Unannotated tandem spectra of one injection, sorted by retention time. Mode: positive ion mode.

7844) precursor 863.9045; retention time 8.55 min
{70.0645, 50}, {224.1206, 50}, {328.8680, 50}, {372.1803, 50}, {496.2268, 50}, {544.0481, 50}, {555.2637, 50}, {732.0825, 50}, {734.9029, 50}, {767.9120, 50}, {769.8254, 50}, {778.4670, 50}, {780.8607, 50}, {781.6346, 75}, {781.8153, 100}, {782.0040, 50}, {820.2276, 50}, {822.6807, 50}

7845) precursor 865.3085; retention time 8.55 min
{86.0951, 100}, {126.0601, 100}, {220.9026, 100}, {231.9000, 100}, {280.1743, 50}, {281.9036, 100}, {283.8750, 50}, {285.7558, 50}, {308.8050, 100}, {318.2660, 100}, {375.2666, 100}, {423.4786, 100}, {452.1844, 100}, {519.2538, 100}, {577.3322, 100}, {781.6425, 100}, {847.7723, 100}, {861.2678, 100}

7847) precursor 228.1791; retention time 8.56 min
{56.9844, 100}, {70.0727, 50}, {90.0583, 50}, {111.0176, 50}, {125.0727, 50}, {150.0933, 43}, {151.0003, 43}, {151.8685, 43}, {156.1255, 43}, {157.0170, 43}, {157.9324, 43}, {158.9513, 43}, {159.0878, 43}, {183.9216, 50}, {196.1466, 50}, {201.7803, 50}, {211.0005, 50}, {212.1002, 50}

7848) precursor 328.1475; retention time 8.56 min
{43.9620, 50}, {57.0725, 50}, {70.0280, 100}, {97.0287, 100}, {98.0474, 50}, {98.9862, 100}, {102.8544, 50}, {110.9213, 50}, {114.0589, 50}, {138.0648, 50}, {139.1419, 50}, {149.0877, 50}, {177.0943, 100}, {213.0920, 100}, {225.8892, 100}, {236.1309, 100}, {254.1490, 100}, {257.0699, 100}

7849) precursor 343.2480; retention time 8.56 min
{43.0518, 20}, {44.9761, 20}, {58.0673, 40}, {70.0657, 60}, {72.0869, 20}, {84.0806, 40}, {100.0798, 80}, {101.0155, 20}, {123.0612, 20}, {128.0705, 80}, {135.1705, 20}, {143.0263, 20}, {150.9278, 20}, {169.1381, 40}, {215.1526, 60}, {240.2410, 40}, {272.1243, 40}, {343.2456, 100}

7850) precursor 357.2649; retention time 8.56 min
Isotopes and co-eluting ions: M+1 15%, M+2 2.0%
{70.0668, 14}, {72.0821, 14}, {84.0832, 17}, {101.1130, 2}, {124.0814, 7}, {129.1111, 2}, {142.0900, 22}, {152.0712, 5}, {168.0942, 2}, {170.0844, 6}, {173.1349, 4}, {179.1199, 2}, {224.1500, 2}, {229.1623, 16}, {242.1552, 8}, {270.1943, 3}, {298.1871, 5}, {357.2637, 100}

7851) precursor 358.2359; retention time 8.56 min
{60.0818, 5}, {70.0680, 11}, {71.0751, 3}, {72.0833, 21}, {84.0793, 15}, {86.0951, 5}, {101.1088, 5}, {142.0916, 18}, {143.0935, 7}, {152.0694, 5}, {170.0880, 7}, {171.0902, 7}, {175.1285, 8}, {184.0779, 100}, {229.1623, 12}, {230.1654, 15}, {243.1644, 7}, {298.1822, 5}

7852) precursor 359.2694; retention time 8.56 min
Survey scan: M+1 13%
{44.9365, 20}, {60.0567, 20}, {70.0680, 40}, {72.0821, 40}, {82.1014, 20}, {84.0832, 60}, {85.0849, 20}, {86.0978, 20}, {101.1116, 40}, {124.0814, 20}, {125.0822, 20}, {143.0986, 40}, {175.1229, 40}, {184.0817, 100}, {185.0803, 40}, {230.1718, 40}, {231.1665, 40}, {359.2694, 100}

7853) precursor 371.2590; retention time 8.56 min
{45.9444, 33}, {46.0636, 33}, {57.0714, 67}, {71.0834, 33}, {72.0690, 33}, {100.0784, 33}, {101.0650, 100}, {111.0487, 67}, {127.0372, 33}, {128.0689, 33}, {129.0600, 67}, {139.0408, 33}, {147.0408, 33}, {158.0931, 33}, {168.0797, 33}, {174.1720, 33}, {184.0722, 67}, {195.2049, 33}

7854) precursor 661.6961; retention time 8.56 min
{61.0146, 50}, {62.9575, 50}, {70.0704, 50}, {86.0965, 100}, {114.9296, 50}, {120.0630, 50}, {129.1063, 50}, {136.0739, 50}, {149.0826, 50}, {159.8278, 50}, {167.0900, 50}, {171.9387, 50}, {181.1040, 50}, {187.1452, 50}, {187.8687, 50}, {260.1141, 100}, {503.8886, 100}, {611.4931, 100}

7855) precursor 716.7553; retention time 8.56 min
{55.0564, 67}, {72.0821, 100}, {74.0583, 67}, {86.0991, 67}, {102.0536, 100}, {104.0566, 67}, {187.1509, 67}, {201.9899, 67}, {205.2165, 67}, {260.1141, 67}, {270.7536, 67}, {405.8735, 67}, {546.3320, 67}, {546.7328, 67}, {570.8031, 67}, {646.8503, 67}, {658.2486, 67}, {681.3108, 67}

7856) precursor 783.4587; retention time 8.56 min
{70.0645, 100}, {129.1063, 100}, {212.1800, 50}, {224.1711, 50}, {260.1164, 100}, {270.9687, 50}, {275.0999, 50}, {287.0758, 50}, {287.7525, 50}, {298.6726, 50}, {300.3216, 50}, {305.9297, 50}, {713.7489, 100}, {716.5940, 100}, {716.8310, 100}, {723.0076, 100}, {726.3974, 100}, {731.4172, 100}

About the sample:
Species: Homo sapiens
Instrument: ABI Sciex 6600 TripleTOF
Material: breast cancer cells
Genotype: wild type
Strain: MCF-7
Run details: chromatography: Reversed phase; ACQUITY UPLC BEH Amide (100 x 2.1mm,1.7um)
Title: Untargeted metabolomic profile in control and YEATS4 knockdown MCF-7 cells
